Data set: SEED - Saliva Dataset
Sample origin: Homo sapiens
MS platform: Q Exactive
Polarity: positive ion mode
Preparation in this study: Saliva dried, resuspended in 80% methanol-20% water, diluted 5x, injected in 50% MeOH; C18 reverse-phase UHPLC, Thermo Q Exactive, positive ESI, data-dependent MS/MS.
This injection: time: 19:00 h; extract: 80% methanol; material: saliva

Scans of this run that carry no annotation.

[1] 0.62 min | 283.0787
ProductMz: 283.0787, 70.0657, 265.1182, 265.1542, 120.0815, 121.0845, 91.9135, 134.0962, 181.0473, 162.0915, 251.0995, 217.2720, 133.0849, 55.0692, 55.0546, 67.9623
Intensity: 999, 42, 28, 25, 24, 22, 20, 19, 19, 17, 16, 15, 14, 13, 13, 12

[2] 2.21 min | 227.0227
ProductMz: 227.0230, 70.0657, 209.0811, 107.0494, 213.2647, 119.8708
Intensity: 999, 158, 150, 141, 100, 91

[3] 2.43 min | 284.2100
ProductMz: 247.1446, 265.1548, 248.1481, 266.1586, 177.1385, 223.1444, 110.0708, 178.1422, 224.1478, 89.0599, 138.0553, 139.0587, 57.9212
Intensity: 999, 839, 667, 367, 233, 164, 52, 42, 41, 38, 37, 33, 28

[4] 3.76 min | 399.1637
ProductMz: 399.1624, 89.0600, 70.0656, 177.1120, 306.9643
Intensity: 999, 140, 117, 69, 68

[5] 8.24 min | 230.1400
ProductMz: 230.1423, 148.0869, 210.1680, 96.0474, 85.0727
Intensity: 999, 274, 73, 68, 55

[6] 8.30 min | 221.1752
ProductMz: 156.9698, 138.9592, 94.0263, 113.9637, 81.0188, 174.9799, 179.9865, 143.1425, 132.9102, 89.9514, 63.0944
Intensity: 999, 331, 118, 110, 99, 87, 76, 51, 51, 49, 41

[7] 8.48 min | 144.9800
ProductMz: 121.9663, 62.9295, 103.9556, 144.9823
Intensity: 999, 175, 105, 50

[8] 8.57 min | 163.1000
ProductMz: 113.9638, 163.0979, 131.9743, 72.9374, 90.9477, 122.0711, 123.0790, 154.9902, 71.9295, 136.0868
Intensity: 999, 832, 449, 320, 138, 54, 43, 37, 35, 30

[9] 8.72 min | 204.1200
ProductMz: 113.9638, 131.9744, 154.9900, 72.9373, 112.9669, 163.0981
Intensity: 999, 431, 104, 74, 54, 43

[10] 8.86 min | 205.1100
ProductMz: 113.9638, 131.9743, 154.9902, 72.9374, 205.1087, 90.9477, 163.0986
Intensity: 999, 471, 104, 86, 75, 40, 35

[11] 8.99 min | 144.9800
ProductMz: 121.9663, 62.9295, 103.9557, 144.9823
Intensity: 999, 167, 104, 56

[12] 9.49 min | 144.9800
ProductMz: 121.9662, 62.9295, 103.9556, 144.9823
Intensity: 999, 172, 106, 52

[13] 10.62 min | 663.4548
ProductMz: 495.2663, 439.2039, 551.3312, 383.1417, 57.0705, 327.0775, 607.3927, 496.2684, 384.1454, 440.2011, 143.0468, 94.0450, 60.0337
Intensity: 999, 498, 449, 427, 363, 294, 256, 59, 47, 39, 35, 32, 25

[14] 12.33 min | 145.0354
ProductMz: 122.0194, 121.9663, 84.9600, 97.0079, 62.9296, 103.9559, 104.0087, 145.0355, 78.9972, 118.9676
Intensity: 999, 308, 107, 61, 54, 32, 30, 26, 22, 21
